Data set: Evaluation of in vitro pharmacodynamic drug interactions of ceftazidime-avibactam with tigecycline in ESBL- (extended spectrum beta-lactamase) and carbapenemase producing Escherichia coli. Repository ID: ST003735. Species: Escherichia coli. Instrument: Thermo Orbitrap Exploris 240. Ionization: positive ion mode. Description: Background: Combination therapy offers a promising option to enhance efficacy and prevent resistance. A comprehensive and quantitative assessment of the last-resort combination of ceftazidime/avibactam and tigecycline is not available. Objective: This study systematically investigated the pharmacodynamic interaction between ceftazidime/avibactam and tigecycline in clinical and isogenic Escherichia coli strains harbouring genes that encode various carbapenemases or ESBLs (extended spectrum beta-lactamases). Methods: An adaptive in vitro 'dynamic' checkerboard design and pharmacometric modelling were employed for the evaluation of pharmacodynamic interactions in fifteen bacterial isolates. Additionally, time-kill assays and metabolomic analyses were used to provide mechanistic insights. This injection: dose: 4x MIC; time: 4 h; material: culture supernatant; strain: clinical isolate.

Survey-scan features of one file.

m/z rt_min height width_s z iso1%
106.0497 15.91 1.7e5 14 - -
132.1049 15.91 5.2e4 20 - -
152.0817 15.91 3.2e4 43 - -
122.0625 15.91 2.9e4 31 - -
100.0756 15.92 6.0e5 13 - -
134.0711 15.92 4.1e4 19 - -
102.0912 15.92 3.6e4 34 - -
512.2617 15.94 5.9e4 18 3 99
122.0710 15.94 3.6e4 26 - -
798.6522 15.95 4.2e4 12 - -
179.1284 15.95 3.2e4 6 - -
314.2071 15.95 2.9e4 50 - -
652.0751 15.97 5.2e4 5 - -
473.2591 15.97 3.1e4 6 - -
374.2759 15.99 4.1e5 7 1 17
486.7645 15.99 4.7e4 15 - -
116.0719 16.00 3.1e5 4 - -
187.6416 16.00 7.3e4 7 - -
76.0941 16.00 4.0e4 145 - -
767.8883 16.00 3.9e4 15 2 61
214.1265 16.02 3.5e4 50 - -
225.1596 16.02 3.0e4 23 - -
412.2664 16.03 8.2e4 37 - -
116.0540 16.03 4.4e4 14 - -
180.1130 16.03 4.0e4 62 - -
218.1578 16.03 3.5e4 95 - -
132.0654 16.05 9.6e5 12 - -
322.7010 16.05 3.4e4 17 - -
272.7000 16.06 8.8e4 15 - -
230.1498 16.06 5.2e4 156 - -
203.2229 16.06 3.5e4 90 - -
517.3339 16.08 4.9e4 7 - -
195.0874 16.08 3.7e4 23 - -
426.2227 16.08 3.3e4 31 - -
117.0675 16.09 6.2e4 30 - -
259.1708 16.09 6.0e4 8 - -
133.0974 16.09 3.4e4 54 - -
188.0705 16.09 3.3e4 44 - -
106.0498 16.11 1.9e5 4 - -
610.7913 16.11 3.1e4 7 - -
288.1915 16.11 3.1e4 30 - -
120.0654 16.14 1.3e6 13 - -
82.0650 16.14 3.4e4 13 - -
129.0738 16.14 2.9e4 21 - -
106.0497 16.15 1.9e5 4 - -
134.0710 16.15 2.9e4 9 - -
132.1049 16.17 4.5e4 6 - -
627.7183 16.17 3.7e4 12 - -
402.2823 16.17 3.3e4 7 - -
117.0766 16.17 3.2e4 19 - -
178.1225 16.19 3.9e4 33 - -
186.9808 16.19 3.1e4 26 - -
798.6528 16.20 3.4e4 8 - -
116.0897 16.20 3.3e4 16 - -
152.1181 16.20 3.2e4 69 - -
356.2176 16.20 3.0e4 18 - -
651.8251 16.22 4.8e4 7 - -
440.2652 16.22 4.2e4 23 - -
131.0530 16.22 2.9e4 33 - -
189.1232 16.23 4.1e5 206 - -
221.1032 16.23 3.8e4 43 - -
444.2639 16.25 4.0e4 72 - -
122.0711 16.25 3.9e4 21 - -
439.7636 16.26 1.0e5 19 - -
197.1647 16.26 3.4e4 101 - -
259.2014 16.26 3.2e4 9 - -
798.4019 16.26 3.0e4 6 - -
120.0806 16.29 9.4e5 132 - -
74.0599 16.29 6.4e5 25 - -
652.3261 16.29 4.9e4 15 - -
291.0972 16.31 3.2e4 9 - -
158.9612 16.31 3.0e4 39 - -
152.0817 16.32 3.4e4 25 - -
169.9594 16.32 3.1e4 19 - -
90.0548 16.34 1.2e6 34 - -
174.8895 16.34 3.9e4 30 - -
109.0759 16.34 3.0e4 163 - -
100.0756 16.36 5.5e5 6 - -
168.0687 16.36 8.3e4 27 - -
192.0865 16.36 6.4e4 23 - -
438.3786 16.36 2.9e4 35 - -
227.1752 16.36 2.9e4 18 - -
147.1126 16.37 8.6e5 47 - -
273.1806 16.37 3.2e4 38 - -
132.0653 16.39 9.8e5 4 - -
106.0497 16.39 2.1e5 13 - -
158.9155 16.39 8.8e4 32 - -
228.4186 16.39 4.8e4 19 - -
310.8158 16.39 4.4e4 30 - -
244.1734 16.39 3.3e4 33 - -
130.0496 16.40 3.6e5 4 - -
294.8418 16.40 5.1e4 23 - -
162.0759 16.40 2.9e4 79 - -
166.0904 16.42 3.4e4 8 - -
141.0656 16.42 2.9e4 8 - -
84.0806 16.43 3.3e5 10 - -
253.1543 16.43 3.0e4 24 - -
104.0705 16.45 1.0e6 63 - -
106.0497 16.45 1.7e5 8 - -
218.1497 16.45 3.5e4 20 - -
